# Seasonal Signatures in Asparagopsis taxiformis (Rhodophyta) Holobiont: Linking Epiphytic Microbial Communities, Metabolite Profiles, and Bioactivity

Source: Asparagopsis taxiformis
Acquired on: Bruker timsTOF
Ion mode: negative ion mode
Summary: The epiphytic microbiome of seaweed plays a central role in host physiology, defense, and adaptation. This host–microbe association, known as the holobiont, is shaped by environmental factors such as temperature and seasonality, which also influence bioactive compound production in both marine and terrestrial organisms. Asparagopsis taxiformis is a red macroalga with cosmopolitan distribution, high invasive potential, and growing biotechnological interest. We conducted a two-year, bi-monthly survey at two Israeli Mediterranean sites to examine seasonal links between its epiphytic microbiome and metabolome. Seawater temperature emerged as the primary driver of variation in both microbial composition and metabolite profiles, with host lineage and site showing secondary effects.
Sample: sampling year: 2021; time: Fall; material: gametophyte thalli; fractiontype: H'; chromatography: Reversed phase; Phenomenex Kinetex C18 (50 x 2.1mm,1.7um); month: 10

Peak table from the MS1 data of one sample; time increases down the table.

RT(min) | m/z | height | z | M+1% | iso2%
10.01 | 667.4590 | 1.1e3 | - | - | -
10.05 | 555.2668 | 4.0e3 | - | - | -
10.05 | 993.5774 | 3.3e3 | - | - | -
10.05 | 763.4651 | 3.2e3 | - | - | -
10.05 | 239.0603 | 2.8e3 | - | - | -
10.05 | 818.3073 | 2.7e3 | - | - | -
10.05 | 601.4509 | 2.4e3 | - | - | -
10.05 | 773.4399 | 2.2e3 | - | - | -
10.05 | 397.3321 | 1.7e3 | - | - | -
10.05 | 526.3123 | 1.6e3 | - | - | -
10.08 | 801.3848 | 3.0e3 | - | - | -
10.08 | 429.8295 | 2.9e3 | - | - | -
10.08 | 985.4182 | 1.8e3 | - | - | -
10.11 | 642.4768 | 3.8e3 | - | - | -
10.11 | 845.5434 | 3.6e3 | - | - | -
10.11 | 562.4584 | 3.5e3 | - | - | -
10.11 | 626.2708 | 3.1e3 | - | - | -
10.11 | 466.3101 | 1.7e3 | - | - | -
10.11 | 378.2963 | 1.6e3 | - | - | -
10.11 | 697.6521 | 1.5e3 | - | - | -
10.11 | 809.5162 | 1.2e3 | - | - | -
10.14 | 165.0408 | 2.8e3 | - | - | -
10.14 | 676.4886 | 2.6e3 | - | - | -
10.14 | 481.3021 | 2.4e3 | - | - | -
10.14 | 665.4607 | 2.4e3 | - | - | -
10.14 | 435.2968 | 1.8e3 | - | - | -
10.17 | 832.3233 | 3.6e3 | 1 | 40 | -
10.17 | 408.8243 | 3.5e3 | - | - | -
10.17 | 328.2859 | 2.9e3 | - | - | -
10.17 | 734.3079 | 1.8e3 | - | - | -
10.17 | 357.2469 | 1.3e3 | - | - | -
10.17 | 297.2437 | 1.2e3 | - | - | -
10.20 | 574.4258 | 1.6e3 | - | - | -
10.20 | 689.0629 | 1.2e3 | - | - | -
10.23 | 395.3892 | 3.0e3 | - | - | -
10.23 | 688.4932 | 2.1e3 | - | - | -
10.23 | 393.3738 | 1.7e3 | - | - | -
10.27 | 833.5447 | 3.0e3 | - | - | -
10.27 | 126.9217 | 1.3e3 | - | - | -
10.30 | 214.8350 | 3.8e3 | - | - | -
10.30 | 860.5658 | 2.1e3 | - | - | -
10.30 | 646.5111 | 1.9e3 | - | - | -
10.30 | 835.5313 | 1.5e3 | - | - | -
10.30 | 366.2678 | 1.4e3 | - | - | -
10.30 | 688.8477 | 1.3e3 | - | - | -
10.30 | 666.3023 | 1.1e3 | - | - | -
10.33 | 771.5159 | 3.4e3 | 1 | 46 | -
10.33 | 332.2955 | 3.0e3 | - | - | -
10.33 | 391.0212 | 2.5e3 | - | - | -
10.33 | 405.0369 | 2.0e3 | - | - | -
10.33 | 517.2827 | 1.9e3 | - | - | -
10.36 | 678.2774 | 2.4e3 | - | - | -
10.36 | 973.4170 | 2.2e3 | - | - | -
10.36 | 963.3862 | 1.9e3 | - | - | -
10.36 | 751.5365 | 1.8e3 | - | - | -
10.36 | 411.2575 | 1.6e3 | - | - | -
10.36 | 556.3013 | 1.6e3 | - | - | -
10.36 | 688.3691 | 1.4e3 | - | - | -
10.39 | 238.9122 | 3.2e3 | - | - | -
10.39 | 850.5206 | 2.7e3 | - | - | -
10.39 | 915.5963 | 2.6e3 | 1 | 62 | -
10.39 | 582.3587 | 2.0e3 | - | - | -
10.39 | 789.5724 | 1.6e3 | - | - | -
10.39 | 339.2363 | 1.3e3 | - | - | -
10.42 | 629.4825 | 4.0e3 | - | - | -
10.42 | 607.4219 | 2.8e3 | - | - | -
10.42 | 688.4666 | 1.3e3 | 2 | 93 | -
10.42 | 688.3830 | 1.1e3 | 2 | 132 | -
10.45 | 987.4326 | 3.4e3 | - | - | -
10.45 | 814.5233 | 3.2e3 | - | - | -
10.45 | 755.5272 | 3.2e3 | - | - | -
10.45 | 771.4921 | 2.6e3 | - | - | -
10.45 | 756.5293 | 2.6e3 | - | - | -
10.45 | 681.4738 | 2.6e3 | - | - | -
10.45 | 609.5933 | 1.8e3 | - | - | -
10.45 | 596.3853 | 1.7e3 | - | - | -
10.45 | 716.5216 | 1.6e3 | - | - | -
10.45 | 569.2824 | 1.6e3 | - | - | -
10.45 | 688.4323 | 1.5e3 | 2 | 100 | -
10.45 | 947.7755 | 1.4e3 | - | - | -
10.45 | 689.2275 | 1.4e3 | - | - | -
10.49 | 297.0473 | 3.4e3 | - | - | -
10.49 | 739.4648 | 3.2e3 | - | - | -
10.49 | 352.2052 | 1.7e3 | - | - | -
10.49 | 619.4253 | 1.6e3 | - | - | -
10.49 | 689.1793 | 1.3e3 | - | - | -
10.49 | 689.2857 | 1.3e3 | - | - | -
10.49 | 688.1676 | 1.2e3 | - | - | -
10.49 | 688.1845 | 1.1e3 | - | - | -
10.52 | 688.9157 | 1.5e3 | - | - | -
10.52 | 689.0181 | 1.4e3 | - | - | -
10.52 | 127.0017 | 1.4e3 | - | - | -
10.52 | 688.7852 | 1.4e3 | 3 | 105 | -
10.52 | 689.0660 | 1.3e3 | - | - | -
10.52 | 607.3739 | 1.1e3 | - | - | -
10.55 | 723.4540 | 3.6e3 | - | - | -
10.55 | 363.1848 | 3.0e3 | - | - | -
10.55 | 837.5403 | 2.1e3 | 1 | 59 | -
10.55 | 736.2889 | 2.0e3 | - | - | -
10.55 | 665.4890 | 1.8e3 | - | - | -
10.55 | 345.2826 | 1.7e3 | - | - | -
10.55 | 688.2607 | 1.3e3 | - | - | -
10.55 | 689.1476 | 1.3e3 | - | - | -
10.58 | 595.4580 | 2.1e3 | - | - | -
10.58 | 851.5512 | 2.1e3 | - | - | -
10.58 | 367.2622 | 2.0e3 | - | - | -
10.58 | 669.4099 | 1.8e3 | - | - | -
10.58 | 688.9820 | 1.4e3 | - | - | -
10.61 | 643.4968 | 3.6e3 | 1 | 50 | -
10.64 | 734.3088 | 3.5e3 | - | - | -
10.64 | 383.1747 | 2.5e3 | - | - | -
10.64 | 328.2857 | 2.4e3 | - | - | -
10.64 | 282.2805 | 2.0e3 | - | - | -
10.64 | 487.3646 | 1.8e3 | - | - | -
10.64 | 344.2803 | 1.7e3 | - | - | -
10.64 | 404.3272 | 1.5e3 | - | - | -
10.64 | 688.3596 | 1.5e3 | - | - | -
10.64 | 353.3425 | 1.4e3 | - | - | -
10.67 | 633.4726 | 2.7e3 | - | - | -
10.67 | 170.8451 | 2.6e3 | - | - | -
10.67 | 365.2844 | 2.0e3 | - | - | -
10.67 | 433.2629 | 1.8e3 | - | - | -
10.67 | 406.2887 | 1.7e3 | - | - | -
10.67 | 732.3309 | 1.5e3 | - | - | -
10.67 | 297.2439 | 1.5e3 | - | - | -
10.67 | 523.3369 | 1.3e3 | - | - | -
10.71 | 679.2755 | 3.6e3 | 1 | 44 | -
10.71 | 805.5139 | 3.4e3 | 1 | 63 | -
10.71 | 737.4674 | 3.3e3 | - | - | -
10.71 | 299.0446 | 3.3e3 | - | - | -
10.71 | 732.2934 | 3.2e3 | - | - | -
10.71 | 746.3452 | 2.2e3 | - | - | -
10.71 | 731.6257 | 1.9e3 | - | - | -
10.71 | 625.3990 | 1.5e3 | - | - | -
10.71 | 419.3008 | 1.5e3 | - | - | -
10.74 | 788.6720 | 3.7e3 | - | - | -
10.74 | 537.3950 | 3.6e3 | 1 | 40 | 41
10.74 | 887.5904 | 3.5e3 | - | - | -
10.74 | 631.4962 | 3.4e3 | - | - | -
10.74 | 515.2813 | 3.4e3 | - | - | -
10.74 | 503.4832 | 1.9e3 | - | - | -
10.74 | 514.3603 | 1.9e3 | - | - | -
10.74 | 199.1704 | 1.8e3 | - | - | -
10.74 | 755.4255 | 1.5e3 | - | - | -
10.77 | 534.3025 | 3.9e3 | - | - | -
10.77 | 638.2871 | 3.2e3 | - | - | -
10.77 | 719.5506 | 3.2e3 | 1 | 54 | -
10.77 | 977.4597 | 2.6e3 | - | - | -
10.77 | 605.4465 | 2.3e3 | - | - | -
10.77 | 425.1852 | 2.3e3 | - | - | -
10.77 | 477.3870 | 2.0e3 | - | - | -
10.77 | 486.2728 | 1.9e3 | - | - | -
10.77 | 569.2823 | 1.8e3 | - | - | -
10.77 | 308.1972 | 1.6e3 | - | - | -
10.80 | 1173.7590 | 4.0e3 | 1 | 91 | -
10.80 | 937.4050 | 4.0e3 | - | - | -
10.80 | 172.9578 | 3.1e3 | - | - | -
10.80 | 367.1619 | 3.0e3 | - | - | -
10.80 | 553.3112 | 1.7e3 | - | - | -
10.80 | 737.5610 | 1.6e3 | - | - | -
10.83 | 706.5851 | 3.6e3 | - | - | -
10.83 | 1211.7523 | 3.3e3 | 1 | 91 | 64
10.83 | 365.2184 | 2.9e3 | - | - | -
10.83 | 953.4166 | 2.8e3 | - | - | -
10.83 | 253.0932 | 2.6e3 | - | - | -
10.83 | 647.3059 | 2.3e3 | - | - | -
10.83 | 955.4149 | 2.3e3 | - | - | -
10.83 | 707.5787 | 2.3e3 | - | - | -
10.83 | 562.4397 | 2.1e3 | - | - | -
10.83 | 757.5248 | 2.0e3 | - | - | -
10.83 | 779.5028 | 2.0e3 | - | - | -
10.83 | 836.5495 | 1.9e3 | - | - | -
10.86 | 795.5584 | 4.0e3 | 1 | 59 | -
10.86 | 612.3312 | 3.9e3 | 1 | 59 | -
10.86 | 621.4802 | 2.6e3 | - | - | -
10.86 | 738.4699 | 2.0e3 | - | - | -
10.86 | 963.4448 | 1.9e3 | - | - | -
10.86 | 611.4522 | 1.8e3 | - | - | -
10.86 | 145.0327 | 1.7e3 | - | - | -
10.89 | 536.3523 | 3.4e3 | - | - | -
10.89 | 786.5291 | 3.2e3 | - | - | -
10.89 | 611.3830 | 2.8e3 | - | - | -
10.89 | 702.5138 | 2.8e3 | - | - | -
10.89 | 691.2862 | 2.4e3 | - | - | -
10.89 | 773.6321 | 2.1e3 | 1 | 68 | -
10.89 | 655.6063 | 1.8e3 | - | - | -
10.89 | 657.3344 | 1.4e3 | - | - | -
10.89 | 753.5463 | 1.4e3 | - | - | -
10.89 | 339.2363 | 1.4e3 | - | - | -
10.93 | 539.3264 | 3.9e3 | - | - | -
10.93 | 479.3051 | 3.4e3 | 1 | 43 | -
10.93 | 311.1172 | 2.8e3 | - | - | -
10.93 | 237.0986 | 2.7e3 | - | - | -
10.93 | 443.1414 | 2.5e3 | - | - | -
10.93 | 715.4179 | 2.2e3 | - | - | -
10.93 | 383.3529 | 2.1e3 | - | - | -
10.93 | 863.5896 | 2.1e3 | - | - | -
10.93 | 700.6085 | 2.0e3 | - | - | -
10.93 | 455.2710 | 1.8e3 | - | - | -
10.93 | 680.2759 | 1.5e3 | - | - | -
